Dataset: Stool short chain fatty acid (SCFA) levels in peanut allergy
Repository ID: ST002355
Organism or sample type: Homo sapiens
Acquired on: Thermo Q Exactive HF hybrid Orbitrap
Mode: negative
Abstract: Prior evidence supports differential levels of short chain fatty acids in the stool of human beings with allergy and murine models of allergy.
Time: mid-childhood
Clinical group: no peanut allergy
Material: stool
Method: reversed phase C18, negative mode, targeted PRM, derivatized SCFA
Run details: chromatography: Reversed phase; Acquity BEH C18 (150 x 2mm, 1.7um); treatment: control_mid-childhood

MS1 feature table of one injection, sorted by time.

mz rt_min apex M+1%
162.907 5.00 6.5e3 -
233.917 5.00 6.1e3 -
231.087 5.01 6.7e3 -
199.001 5.01 7.6e3 -
306.877 5.01 7.1e3 -
464.868 5.01 6.9e3 -
164.894 5.01 6.6e3 -
273.923 5.01 8.8e3 -
333.915 5.01 8.6e3 -
350.923 5.01 6.6e3 -
207.975 5.01 6.4e3 -
321.942 5.02 9.3e3 -
274.960 5.02 6.9e3 -
243.917 5.02 6.5e3 -
203.092 5.02 6.4e3 -
187.910 5.02 9.2e3 -
423.842 5.02 8.6e3 -
318.952 5.02 6.7e3 -
367.906 5.02 6.6e3 -
179.841 5.02 6.5e3 -
207.984 5.03 6.0e3 -
266.994 5.03 9.6e3 -
375.843 5.04 8.7e3 -
231.871 5.04 6.7e3 -
340.876 5.04 5.9e3 -
350.076 5.04 8.3e3 -
214.032 5.04 6.5e3 -
366.930 5.04 5.9e3 -
284.915 5.05 1.0e4 -
314.923 5.05 8.9e3 -
282.953 5.05 6.6e3 -
204.966 5.05 6.6e3 -
174.996 5.05 1.8e4 -
164.045 5.05 8.6e3 -
213.037 5.05 6.6e3 -
269.048 5.05 1.3e4 -
199.097 5.05 7.3e3 -
165.893 5.05 6.6e3 -
191.931 5.06 8.0e3 -
271.907 5.06 8.2e3 -
359.852 5.06 6.7e3 -
387.875 5.07 7.3e3 -
242.887 5.07 6.7e3 -
320.870 5.07 6.1e3 -
417.924 5.07 8.9e3 -
470.885 5.07 8.1e3 -
282.879 5.07 6.6e3 -
313.880 5.07 6.4e3 -
237.924 5.07 6.2e3 -
214.883 5.07 6.1e3 -
152.882 5.08 7.0e3 -
332.916 5.08 6.6e3 -
390.891 5.08 6.2e3 -
464.868 5.08 8.8e3 -
187.910 5.08 6.9e3 -
168.947 5.08 6.7e3 -
333.877 5.09 7.5e3 -
259.909 5.09 7.1e3 -
207.050 5.09 6.7e3 -
191.930 5.09 6.4e3 -
163.039 5.09 6.0e3 -
245.892 5.09 7.9e3 -
231.087 5.09 7.7e3 -
424.818 5.09 7.5e3 -
358.819 5.09 6.3e3 -
173.936 5.09 6.2e3 -
163.940 5.10 9.5e3 -
237.955 5.10 8.5e3 -
226.899 5.10 7.3e3 -
218.957 5.10 7.2e3 -
367.906 5.10 7.2e3 -
281.854 5.10 6.9e3 -
278.937 5.10 6.8e3 -
433.836 5.10 6.1e3 -
400.909 5.11 9.1e3 -
198.884 5.11 8.1e3 -
355.855 5.11 7.9e3 -
240.886 5.11 7.0e3 -
178.878 5.11 6.7e3 -
213.076 5.11 6.4e3 -
239.934 5.11 7.6e3 -
424.911 5.11 7.6e3 -
306.858 5.11 6.6e3 -
340.876 5.11 6.6e3 -
250.915 5.11 6.5e3 -
164.894 5.11 6.0e3 -
460.856 5.11 5.9e3 -
196.921 5.11 7.9e3 -
168.835 5.12 9.5e3 -
273.923 5.12 9.2e3 -
233.917 5.12 7.5e3 -
323.099 5.12 8.6e3 -
405.876 5.13 6.8e3 -
350.858 5.13 6.1e3 -
229.107 5.13 1.1e4 -
186.911 5.13 7.5e3 -
150.885 5.13 6.8e3 -
495.845 5.13 5.9e3 -
152.882 5.14 1.0e4 -
258.892 5.14 9.0e3 -
341.905 5.14 7.3e3 -
168.947 5.14 7.5e3 -
306.858 5.14 7.3e3 -
324.942 5.14 7.2e3 -
242.874 5.15 7.9e3 -
187.888 5.15 6.3e3 -
151.039 5.15 8.3e3 -
199.097 5.15 6.4e3 -
208.916 5.15 6.3e3 -
265.085 5.16 1.7e4 -
175.968 5.16 1.5e4 -
220.923 5.16 9.0e3 -
375.843 5.16 7.2e3 -
189.087 5.16 6.9e3 -
362.975 5.16 1.9e4 -
457.012 5.16 1.2e4 -
163.940 5.16 8.4e3 -
191.929 5.16 8.0e3 -
424.818 5.16 7.6e3 -
367.906 5.16 7.1e3 -
301.075 5.16 6.9e3 -
302.055 5.16 6.8e3 -
387.943 5.17 1.6e4 -
391.021 5.17 1.3e4 -
381.014 5.17 8.9e3 -
217.958 5.17 8.5e3 -
319.888 5.17 8.2e3 -
423.843 5.17 6.1e3 -
475.988 5.17 2.1e4 -
377.071 5.17 2.0e4 -
383.027 5.17 1.1e4 -
450.995 5.17 9.0e3 -
378.995 5.17 8.3e3 -
359.969 5.18 2.2e4 -
383.037 5.18 2.0e4 -
416.043 5.18 1.2e4 -
367.042 5.18 1.1e4 -
389.940 5.18 1.1e4 -
246.923 5.18 7.1e3 -
397.972 5.18 1.7e4 -
361.967 5.19 1.5e4 -
383.007 5.19 9.0e3 -
215.067 5.19 8.0e3 -
464.868 5.19 7.5e3 -
269.906 5.19 7.1e3 -
224.902 5.19 6.8e3 -
152.924 5.19 6.6e3 -
385.938 5.19 6.3e3 -
390.874 5.19 9.0e3 -
451.024 5.19 9.0e3 -
259.909 5.19 8.9e3 -
250.915 5.19 7.5e3 -
420.272 5.20 1.5e4 -
203.092 5.20 8.7e3 -
200.997 5.20 7.0e3 -
184.889 5.20 9.1e3 -
368.919 5.20 8.9e3 -
258.892 5.20 8.7e3 -
308.911 5.20 8.5e3 -
247.890 5.20 7.1e3 -
333.915 5.20 7.0e3 -
161.044 5.20 6.7e3 -
164.894 5.20 6.3e3 -
238.880 5.20 5.9e3 -
174.913 5.21 1.8e4 -
369.860 5.21 7.8e3 -
213.037 5.21 7.5e3 -
244.960 5.21 1.5e4 -
267.923 5.21 9.7e3 -
198.922 5.21 8.2e3 -
297.152 5.21 7.5e3 -
470.885 5.21 6.4e3 -
289.890 5.22 7.5e3 -
299.850 5.22 6.6e3 -
284.906 5.22 6.3e3 -
350.923 5.22 8.9e3 -
187.888 5.22 7.5e3 -
430.928 5.22 6.4e3 -
356.940 5.22 6.3e3 -
280.105 5.22 2.4e4 -
244.939 5.22 8.5e3 -
417.924 5.22 7.1e3 -
220.870 5.22 6.1e3 -
272.880 5.23 1.1e4 -
251.078 5.23 9.5e3 -
257.048 5.23 8.8e3 -
384.874 5.23 8.1e3 -
186.911 5.23 7.1e3 -
313.880 5.23 6.9e3 -
214.883 5.23 6.9e3 -
240.886 5.23 6.2e3 -
400.909 5.23 6.8e3 -
460.856 5.23 6.1e3 -
169.832 5.24 1.2e4 -
151.039 5.24 5.9e3 -
201.076 5.24 1.2e4 -
236.103 5.24 6.0e3 -
261.851 5.25 8.6e3 -
423.842 5.25 8.2e3 -
158.892 5.25 7.3e3 -
187.941 5.25 6.8e3 -
226.069 5.25 6.0e3 -
174.997 5.26 1.7e4 -
199.002 5.26 9.5e3 -
166.013 5.26 8.7e3 -
306.858 5.26 8.2e3 -
213.037 5.26 6.5e3 -
355.855 5.26 6.1e3 -
152.924 5.26 6.4e3 -
224.902 5.26 6.1e3 -
166.960 5.27 7.3e3 -
452.871 5.27 7.0e3 -
215.067 5.27 6.8e3 -
359.852 5.27 6.5e3 -
299.850 5.28 8.3e3 -
159.981 5.28 8.2e3 -
164.835 5.28 7.5e3 -
188.887 5.28 8.4e3 -
187.888 5.28 8.0e3 -
323.900 5.28 7.1e3 -
301.934 5.28 6.9e3 -
332.916 5.28 6.4e3 -
398.886 5.28 6.2e3 -
242.874 5.28 6.2e3 -
357.105 5.28 1.9e4 -
470.885 5.28 8.2e3 -
231.087 5.28 7.5e3 -
209.012 5.28 6.6e3 -
320.890 5.28 6.3e3 -
246.923 5.29 9.2e3 -
350.060 5.29 7.9e3 -
362.097 5.29 7.1e3 -
462.878 5.29 7.0e3 -
274.960 5.29 6.2e3 -
366.874 5.29 6.2e3 -
330.086 5.29 7.9e3 -
350.858 5.29 6.1e3 -
306.868 5.29 6.0e3 -
258.892 5.30 6.1e3 -
285.098 5.30 6.0e3 -
433.836 5.30 8.8e3 -
183.913 5.30 8.4e3 -
469.912 5.30 7.9e3 -
387.875 5.30 7.4e3 -
377.857 5.30 6.6e3 -
355.855 5.30 6.3e3 -
291.865 5.31 9.0e3 -
250.915 5.31 8.5e3 -
237.955 5.31 7.6e3 -
273.923 5.31 7.0e3 -
259.118 5.31 6.1e3 -
322.892 5.31 6.1e3 -
306.877 5.31 8.7e3 -
233.917 5.31 6.4e3 -
238.880 5.31 6.0e3 -
284.916 5.32 9.0e3 -
390.891 5.32 6.9e3 -
222.919 5.32 6.4e3 -
259.909 5.32 6.4e3 -
150.885 5.32 5.9e3 -
424.911 5.32 5.9e3 -
271.907 5.33 7.0e3 -
207.975 5.33 6.4e3 -
168.947 5.33 6.4e3 -
257.048 5.33 6.2e3 -
366.930 5.33 6.1e3 -
191.930 5.33 7.8e3 -
226.900 5.33 7.6e3 -
282.953 5.33 6.7e3 -
173.044 5.33 6.1e3 -
218.873 5.33 6.0e3 -
469.912 5.34 8.6e3 -
317.921 5.34 8.3e3 -
417.924 5.34 7.7e3 -
172.829 5.34 7.3e3 -
405.876 5.34 7.0e3 -
168.947 5.34 8.4e3 -
237.955 5.34 7.7e3 -
236.103 5.34 7.6e3 -
189.087 5.34 6.1e3 -
373.905 5.35 6.8e3 -
304.089 5.35 1.6e4 -
227.128 5.35 7.2e3 -
208.982 5.35 6.0e3 -
259.013 5.36 8.7e3 -
328.089 5.36 1.7e4 -
336.100 5.36 6.9e3 -
201.112 5.36 6.4e3 -
430.928 5.36 6.4e3 -
279.954 5.36 1.1e4 -
194.936 5.36 1.0e4 -
218.969 5.36 9.7e3 -
301.070 5.37 7.9e3 -
247.890 5.37 7.8e3 -
321.942 5.37 7.8e3 -
181.071 5.37 6.7e3 -
180.930 5.37 1.2e4 -
187.888 5.37 7.6e3 -
387.876 5.37 6.9e3 -
375.843 5.37 6.4e3 -
332.916 5.37 5.9e3 -
243.917 5.38 6.5e3 -
175.116 5.38 6.0e3 -
189.076 5.38 1.4e4 -
165.929 5.38 9.6e3 -
437.848 5.38 9.6e3 -
196.894 5.38 7.5e3 -
313.880 5.38 7.2e3 -
321.145 5.38 6.9e3 -
261.850 5.38 6.6e3 -
166.960 5.38 6.2e3 -
295.881 5.39 8.3e3 -
191.929 5.39 6.9e3 -
377.857 5.39 6.5e3 -
290.053 5.39 1.4e4 -
369.905 5.39 9.7e3 -
259.013 5.39 8.1e3 -
198.922 5.39 8.0e3 -
168.947 5.39 8.0e3 -
400.909 5.39 7.3e3 -
151.039 5.39 7.1e3 -
269.906 5.39 6.4e3 -
243.955 5.40 1.1e4 -
239.934 5.40 9.2e3 -
333.915 5.40 7.6e3 -
470.885 5.40 7.4e3 -
398.886 5.40 6.8e3 -
273.923 5.40 6.4e3 -
423.842 5.40 6.8e3 -
168.947 5.40 6.6e3 -
186.911 5.40 6.4e3 -
273.134 5.40 6.2e3 -
164.034 5.40 6.1e3 -
301.905 5.40 6.0e3 -
184.889 5.41 6.1e3 -
350.923 5.41 6.6e3 -
242.874 5.42 7.0e3 -
174.933 5.42 6.8e3 -
223.047 5.42 1.0e4 -
164.045 5.42 8.1e3 -
199.001 5.42 6.5e3 -
238.870 5.43 9.0e3 -
213.076 5.43 7.4e3 -
162.907 5.43 6.2e3 -
317.124 5.43 5.9e3 -
174.915 5.44 1.7e4 -
452.871 5.44 7.6e3 -
462.878 5.44 6.8e3 -
152.924 5.44 6.7e3 -
174.913 5.45 1.7e4 -
168.947 5.45 9.7e3 -
235.860 5.45 8.6e3 -
237.955 5.45 7.7e3 -
281.854 5.45 7.7e3 -
272.880 5.45 7.0e3 -
233.917 5.45 6.6e3 -
424.911 5.45 6.2e3 -
324.942 5.45 6.1e3 -
165.893 5.45 6.1e3 -
176.816 5.45 1.3e4 -
220.870 5.45 6.7e3 -
301.075 5.45 6.6e3 -
282.953 5.45 6.3e3 -
460.856 5.45 6.1e3 -
225.064 5.46 2.1e4 -
173.044 5.46 7.3e3 -
236.936 5.46 7.3e3 -
426.848 5.46 6.4e3 -
282.026 5.46 1.3e4 -
321.966 5.46 1.0e4 -
265.910 5.46 7.8e3 -
338.060 5.47 2.1e4 -
368.989 5.47 1.8e4 -
152.045 5.47 8.3e3 -
377.857 5.47 7.6e3 -
236.103 5.47 7.4e3 -
348.932 5.47 6.5e3 -
195.063 5.47 6.4e3 -
168.947 5.47 6.0e3 -
179.034 5.47 6.0e3 -
322.955 5.47 2.2e4 -
322.044 5.47 1.6e4 -
436.977 5.47 1.0e4 -
287.905 5.47 8.7e3 -
322.034 5.47 8.2e3 -
187.910 5.47 7.7e3 -
239.092 5.47 7.1e3 -
394.937 5.47 7.1e3 -
226.900 5.47 7.1e3 -
284.916 5.47 6.9e3 -
191.930 5.47 6.4e3 -
229.107 5.48 1.1e4 -
203.092 5.48 7.2e3 -
258.891 5.48 6.9e3 -
225.064 5.48 2.3e4 -
354.025 5.48 1.6e4 -
319.889 5.48 8.5e3 -
387.875 5.48 7.1e3 -
161.044 5.48 6.4e3 -
169.833 5.49 6.5e3 -
